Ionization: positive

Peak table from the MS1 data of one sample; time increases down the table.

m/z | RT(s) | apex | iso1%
285.053 | 334 | 3.2e1 | -
613.116 | 334 | 2.1e1 | -
317.235 | 335 | 2.6e1 | -
128.948 | 336 | 5.0e1 | -
112.013 | 337 | 2.2e1 | -
743.220 | 338 | 5.2e1 | -
141.959 | 338 | 3.5e1 | -
661.194 | 338 | 3.0e1 | -
829.122 | 338 | 1.9e1 | -
186.956 | 339 | 4.8e1 | -
721.195 | 339 | 2.8e1 | -
186.952 | 339 | 5.4e1 | -
130.962 | 339 | 5.3e1 | -
599.291 | 340 | 7.5e1 | -
804.243 | 340 | 5.5e1 | -
780.281 | 340 | 2.1e1 | -
419.141 | 341 | 4.9e1 | -
774.247 | 343 | 6.7e1 | -
711.171 | 343 | 6.0e1 | -
768.291 | 343 | 3.5e1 | -
671.184 | 345 | 2.6e1 | -
110.016 | 345 | 1.7e1 | -
285.162 | 346 | 6.5e1 | -
680.168 | 346 | 3.0e1 | -
413.025 | 347 | 8.0e1 | -
128.951 | 347 | 4.9e1 | -
330.071 | 347 | 3.8e1 | -
332.082 | 348 | 2.0e1 | -
666.191 | 348 | 4.1e1 | -
613.296 | 348 | 3.8e1 | -
984.092 | 348 | 2.0e1 | -
289.184 | 348 | 2.0e1 | -
271.184 | 349 | 6.4e1 | -
595.280 | 349 | 2.9e1 | -
1001.273 | 349 | 2.2e1 | -
1048.346 | 349 | 7.4e1 | -
1126.982 | 350 | 1.8e1 | -
754.237 | 350 | 8.4e1 | -
719.196 | 350 | 5.5e1 | 50
360.147 | 350 | 2.1e1 | -
468.225 | 351 | 8.3e1 | -
177.047 | 351 | 1.9e1 | -
113.961 | 352 | 6.9e1 | -
111.975 | 352 | 1.9e1 | -
1213.801 | 352 | 1.7e1 | -
141.955 | 352 | 4.1e1 | -
493.130 | 352 | 2.4e1 | -
213.147 | 352 | 1.8e1 | -
801.211 | 352 | 1.8e1 | -
112.012 | 353 | 2.2e1 | -
828.235 | 353 | 1.8e1 | -
827.250 | 354 | 3.3e1 | -
237.953 | 354 | 8.2e1 | -
775.190 | 354 | 5.2e1 | -
233.976 | 354 | 4.0e1 | -
275.044 | 354 | 2.2e1 | -
121.025 | 355 | 5.2e1 | -
832.231 | 355 | 3.0e1 | -
689.194 | 356 | 6.7e1 | -
341.132 | 356 | 3.9e1 | -
493.120 | 356 | 2.0e1 | -
358.127 | 356 | 5.0e1 | -
311.123 | 356 | 3.8e1 | -
367.096 | 357 | 6.7e1 | -
141.957 | 357 | 3.3e1 | -
717.178 | 357 | 3.1e1 | -
589.176 | 358 | 5.2e1 | -
110.013 | 358 | 1.7e1 | -
833.222 | 358 | 4.9e1 | -
169.970 | 359 | 2.1e1 | -
800.253 | 360 | 1.8e1 | -
115.965 | 361 | 1.7e1 | -
422.218 | 361 | 4.6e1 | -
145.925 | 361 | 2.0e1 | -
469.099 | 363 | 7.8e1 | 39
719.193 | 363 | 2.8e1 | -
775.185 | 364 | 7.2e1 | -
353.081 | 364 | 6.2e1 | -
111.984 | 364 | 1.7e1 | -
828.267 | 366 | 6.3e1 | -
827.258 | 366 | 5.5e1 | -
141.954 | 366 | 4.2e1 | -
331.069 | 366 | 5.9e1 | -
761.187 | 366 | 3.1e1 | -
834.233 | 367 | 3.6e1 | -
672.192 | 367 | 3.0e1 | -
110.016 | 367 | 1.8e1 | -
130.964 | 367 | 5.9e1 | -
331.076 | 367 | 5.4e1 | 25
829.270 | 367 | 4.9e1 | -
793.248 | 367 | 4.3e1 | -
711.166 | 367 | 3.8e1 | -
824.313 | 368 | 1.7e1 | -
186.953 | 368 | 4.2e1 | -
111.979 | 368 | 2.3e1 | -
141.957 | 369 | 4.6e1 | -
797.243 | 369 | 3.3e1 | -
801.205 | 372 | 4.5e1 | -
823.319 | 372 | 3.8e1 | -
796.257 | 373 | 3.8e1 | -
442.255 | 373 | 1.9e1 | -
761.193 | 374 | 1.9e1 | -
824.321 | 374 | 2.2e1 | -
115.071 | 375 | 2.7e1 | -
331.073 | 376 | 4.9e1 | -
186.951 | 377 | 4.8e1 | -
271.183 | 377 | 2.0e1 | -
473.218 | 377 | 1.9e1 | -
509.121 | 377 | 3.6e1 | -
711.154 | 377 | 2.0e1 | -
287.049 | 378 | 3.7e1 | -
431.127 | 379 | 6.1e1 | -
197.147 | 379 | 4.8e1 | -
775.386 | 379 | 1.6e1 | -
714.279 | 379 | 2.6e1 | -
100.505 | 379 | 1.7e1 | -
613.149 | 380 | 5.2e1 | -
433.128 | 380 | 2.8e1 | -
807.320 | 380 | 2.6e1 | -
612.142 | 380 | 1.7e1 | -
457.094 | 381 | 3.3e1 | -
186.956 | 382 | 3.4e1 | -
442.252 | 383 | 4.2e1 | -
1226.394 | 383 | 2.0e1 | -
656.094 | 384 | 2.3e1 | -
605.280 | 384 | 2.1e1 | -
832.132 | 384 | 6.3e1 | -
1539.431 | 384 | 5.6e1 | -
833.153 | 384 | 5.3e1 | -
177.049 | 384 | 5.3e1 | 19
824.272 | 384 | 4.3e1 | -
743.201 | 384 | 4.1e1 | -
417.063 | 384 | 3.7e1 | -
1541.439 | 384 | 2.7e1 | -
659.089 | 384 | 2.6e1 | -
871.146 | 384 | 2.2e1 | -
418.067 | 385 | 3.9e1 | -
255.205 | 385 | 3.8e1 | -
281.222 | 385 | 3.1e1 | -
818.166 | 385 | 3.1e1 | 61
965.275 | 385 | 2.9e1 | -
775.214 | 385 | 2.0e1 | -
547.276 | 386 | 6.4e1 | -
141.956 | 386 | 4.8e1 | -
272.099 | 386 | 2.0e1 | -
186.951 | 387 | 4.3e1 | -
729.180 | 388 | 8.1e1 | -
166.084 | 389 | 3.9e1 | -
111.981 | 389 | 3.0e1 | -
343.157 | 389 | 2.5e1 | -
269.130 | 390 | 2.0e1 | -
130.963 | 390 | 7.1e1 | -
128.948 | 391 | 6.4e1 | -
115.967 | 391 | 1.7e1 | -
171.986 | 394 | 1.6e1 | -
112.013 | 395 | 3.5e1 | -
141.952 | 396 | 3.5e1 | -
549.286 | 397 | 3.8e1 | -
271.202 | 398 | 1.8e1 | -
100.506 | 400 | 2.3e1 | -
110.016 | 400 | 2.1e1 | -
115.962 | 400 | 1.6e1 | -
159.961 | 401 | 1.7e1 | -
141.957 | 402 | 4.5e1 | -
169.973 | 404 | 2.2e1 | -
838.228 | 404 | 1.7e1 | -
557.153 | 405 | 2.6e1 | -
157.999 | 405 | 1.8e1 | -
186.952 | 406 | 6.2e1 | -
141.953 | 406 | 3.7e1 | -
113.961 | 411 | 7.5e1 | -
141.954 | 411 | 4.6e1 | -
111.981 | 411 | 2.9e1 | -
169.968 | 412 | 1.7e1 | -
100.508 | 414 | 2.0e1 | -
139.980 | 414 | 1.9e1 | -
157.999 | 415 | 1.7e1 | -
285.163 | 416 | 4.3e1 | -
599.294 | 418 | 5.2e1 | -
599.287 | 419 | 5.9e1 | 29
557.149 | 419 | 5.8e1 | -
100.504 | 419 | 2.0e1 | -
182.970 | 420 | 1.9e1 | -
111.979 | 421 | 2.7e1 | -
130.962 | 422 | 5.9e1 | -
110.014 | 423 | 2.1e1 | -
111.982 | 423 | 2.0e1 | -
714.047 | 424 | 7.2e1 | -
333.085 | 424 | 5.8e1 | -
141.959 | 424 | 4.4e1 | -
429.995 | 424 | 3.6e1 | -
330.063 | 425 | 3.5e1 | -
141.954 | 427 | 3.4e1 | -
196.139 | 428 | 5.8e1 | -
594.264 | 428 | 4.1e1 | -
135.110 | 428 | 4.0e1 | -
159.113 | 428 | 7.6e1 | -
346.253 | 428 | 7.2e1 | -
709.362 | 428 | 6.6e1 | -
133.098 | 428 | 4.8e1 | -
585.412 | 428 | 3.7e1 | -
1094.502 | 428 | 2.9e1 | -
213.142 | 429 | 7.4e1 | -
708.352 | 429 | 7.2e1 | -
360.268 | 429 | 6.3e1 | -
235.165 | 429 | 6.2e1 | -
177.121 | 429 | 6.1e1 | -
387.137 | 429 | 4.9e1 | -
706.350 | 429 | 3.8e1 | -
719.360 | 429 | 3.3e1 | -
171.098 | 429 | 2.9e1 | -
374.282 | 429 | 2.4e1 | -
908.263 | 429 | 2.2e1 | -
1038.562 | 429 | 2.0e1 | -
257.184 | 429 | 8.3e1 | -
311.211 | 429 | 6.9e1 | -
360.261 | 429 | 6.4e1 | -
692.333 | 429 | 4.4e1 | -
424.145 | 429 | 3.4e1 | -
506.348 | 429 | 2.7e1 | -
107.079 | 429 | 2.0e1 | -
732.335 | 430 | 2.7e1 | -
498.134 | 430 | 3.4e1 | -
295.210 | 430 | 2.2e1 | -
307.075 | 431 | 5.5e1 | -
557.156 | 431 | 5.0e1 | 49
1091.475 | 431 | 4.7e1 | -
177.124 | 431 | 5.1e1 | -
362.136 | 431 | 2.4e1 | -
267.062 | 432 | 4.9e1 | -
661.276 | 432 | 4.4e1 | -
717.358 | 433 | 2.0e1 | -
213.149 | 434 | 4.7e1 | -
307.082 | 434 | 5.0e1 | -
659.137 | 435 | 4.1e1 | -
549.117 | 435 | 2.3e1 | -
111.977 | 436 | 2.0e1 | -
112.012 | 436 | 3.8e1 | -
169.976 | 436 | 2.2e1 | -
111.980 | 437 | 2.5e1 | -
110.013 | 437 | 2.3e1 | -
528.142 | 439 | 7.1e1 | -
128.949 | 440 | 7.2e1 | -
158.000 | 440 | 1.8e1 | -
100.505 | 441 | 2.2e1 | -
115.965 | 441 | 1.9e1 | -
171.987 | 442 | 2.1e1 | -
186.952 | 443 | 5.6e1 | -
112.953 | 443 | 2.2e1 | -
241.881 | 444 | 2.0e1 | -
130.963 | 445 | 6.9e1 | -
141.958 | 445 | 4.7e1 | -
114.968 | 447 | 1.9e1 | -
141.953 | 448 | 3.7e1 | -
323.077 | 449 | 6.0e1 | -
238.058 | 449 | 4.5e1 | -
283.056 | 449 | 3.7e1 | -
112.012 | 450 | 3.1e1 | -
147.112 | 450 | 5.6e1 | -
100.507 | 450 | 2.2e1 | -
145.927 | 451 | 1.9e1 | -
614.287 | 452 | 2.5e1 | -
348.266 | 452 | 7.8e1 | -
1044.609 | 452 | 5.3e1 | -
615.298 | 452 | 3.3e1 | -
331.075 | 452 | 1.8e1 | -
699.405 | 453 | 4.8e1 | -
710.386 | 453 | 3.5e1 | -
388.162 | 453 | 3.2e1 | -
490.348 | 453 | 2.6e1 | -
369.195 | 453 | 6.8e1 | -
713.385 | 453 | 6.1e1 | -
259.203 | 453 | 3.7e1 | -
1099.518 | 453 | 3.6e1 | -
736.360 | 453 | 3.3e1 | 70
301.249 | 453 | 2.4e1 | -
608.438 | 453 | 2.3e1 | -
768.303 | 453 | 1.7e1 | -
885.212 | 453 | 1.7e1 | -
363.286 | 453 | 1.6e1 | -
613.284 | 454 | 7.8e1 | -
625.449 | 454 | 5.1e1 | -
389.153 | 454 | 4.9e1 | -
596.276 | 454 | 4.6e1 | -
367.151 | 454 | 4.6e1 | -
313.235 | 454 | 3.1e1 | -
851.512 | 454 | 2.4e1 | -
253.069 | 454 | 2.4e1 | -
111.079 | 454 | 2.2e1 | -
883.471 | 454 | 1.7e1 | -
177.123 | 454 | 8.3e1 | -
720.382 | 454 | 8.3e1 | 57
355.221 | 454 | 3.9e1 | -
724.376 | 454 | 1.7e1 | -
696.362 | 455 | 3.8e1 | -
711.368 | 455 | 2.2e1 | -
214.149 | 455 | 2.4e1 | -
376.295 | 455 | 2.0e1 | -
251.118 | 455 | 1.9e1 | -
615.292 | 456 | 4.4e1 | -
699.416 | 456 | 3.9e1 | -
386.162 | 457 | 3.6e1 | -
1101.527 | 458 | 2.3e1 | -
880.276 | 458 | 1.7e1 | -
389.155 | 458 | 4.0e1 | -
121.099 | 458 | 3.6e1 | -
737.368 | 458 | 1.9e1 | -
109.100 | 458 | 1.7e1 | -
480.214 | 459 | 7.3e1 | -
273.072 | 459 | 4.5e1 | -
597.299 | 459 | 3.5e1 | -
105.070 | 459 | 3.1e1 | -
107.082 | 459 | 2.8e1 | -
487.222 | 459 | 2.8e1 | -
310.084 | 459 | 2.6e1 | -
722.392 | 459 | 1.8e1 | -
485.230 | 459 | 6.7e1 | -
720.395 | 459 | 5.1e1 | -
348.274 | 459 | 5.1e1 | -
137.128 | 459 | 4.8e1 | -
569.350 | 459 | 3.8e1 | -
982.451 | 459 | 3.4e1 | -
313.229 | 459 | 2.3e1 | -
401.201 | 459 | 1.8e1 | -
135.111 | 460 | 7.4e1 | -
602.315 | 460 | 6.0e1 | -
119.084 | 460 | 4.7e1 | -
865.360 | 460 | 3.1e1 | -
604.317 | 460 | 2.5e1 | -
984.459 | 460 | 2.4e1 | -
885.221 | 460 | 1.8e1 | -
237.140 | 460 | 7.1e1 | -
133.098 | 460 | 7.0e1 | -
596.298 | 460 | 6.1e1 | -
779.298 | 460 | 2.1e1 | -
119.081 | 461 | 5.2e1 | -
227.119 | 461 | 4.6e1 | -
1100.532 | 461 | 2.7e1 | -
607.443 | 461 | 1.9e1 | -
167.138 | 461 | 5.2e1 | -
308.079 | 461 | 2.7e1 | -
620.294 | 461 | 1.9e1 | -
496.191 | 463 | 3.2e1 | -
487.237 | 464 | 3.6e1 | -
536.140 | 464 | 2.1e1 | -
237.140 | 465 | 7.3e1 | -
273.076 | 465 | 5.1e1 | -
749.281 | 465 | 3.0e1 | -
453.261 | 465 | 2.4e1 | -
597.284 | 466 | 1.7e1 | -
485.229 | 466 | 6.2e1 | -
452.214 | 466 | 2.3e1 | -
310.087 | 466 | 2.1e1 | -
112.010 | 467 | 2.6e1 | -
186.953 | 469 | 5.6e1 | -
141.957 | 469 | 4.7e1 | -
159.965 | 469 | 1.8e1 | -
112.958 | 470 | 2.2e1 | -
566.295 | 472 | 2.5e1 | -
638.227 | 473 | 7.7e1 | 53
607.285 | 473 | 5.3e1 | -
100.506 | 473 | 2.6e1 | -
283.233 | 473 | 2.4e1 | -
551.294 | 473 | 2.3e1 | -
531.281 | 473 | 3.7e1 | -
602.337 | 473 | 2.4e1 | -
186.950 | 474 | 5.3e1 | -
283.237 | 474 | 2.0e1 | -
257.222 | 475 | 2.5e1 | -
115.960 | 475 | 2.0e1 | -
110.017 | 476 | 2.4e1 | -
547.292 | 476 | 2.1e1 | -
159.960 | 478 | 2.2e1 | -
169.977 | 478 | 1.9e1 | -
143.958 | 479 | 1.8e1 | -
111.981 | 480 | 2.9e1 | -
241.882 | 480 | 2.6e1 | -
301.246 | 480 | 4.5e1 | -
531.283 | 480 | 2.9e1 | -
602.345 | 482 | 1.7e1 | -
169.973 | 483 | 1.9e1 | -
607.289 | 483 | 3.4e1 | -
638.217 | 484 | 4.1e1 | -
299.228 | 484 | 1.9e1 | -
130.963 | 487 | 6.8e1 | -
128.948 | 488 | 6.8e1 | -
139.984 | 488 | 2.9e1 | -
149.021 | 488 | 1.8e1 | -
141.955 | 489 | 5.1e1 | -
115.962 | 490 | 2.5e1 | -
111.982 | 490 | 3.2e1 | -
186.950 | 491 | 5.8e1 | -
154.979 | 491 | 1.8e1 | -
139.980 | 492 | 2.5e1 | -
169.972 | 494 | 2.2e1 | -
113.961 | 495 | 7.4e1 | -
228.190 | 495 | 2.5e1 | -
184.981 | 495 | 1.8e1 | -
139.983 | 496 | 2.4e1 | -
141.955 | 496 | 4.9e1 | -
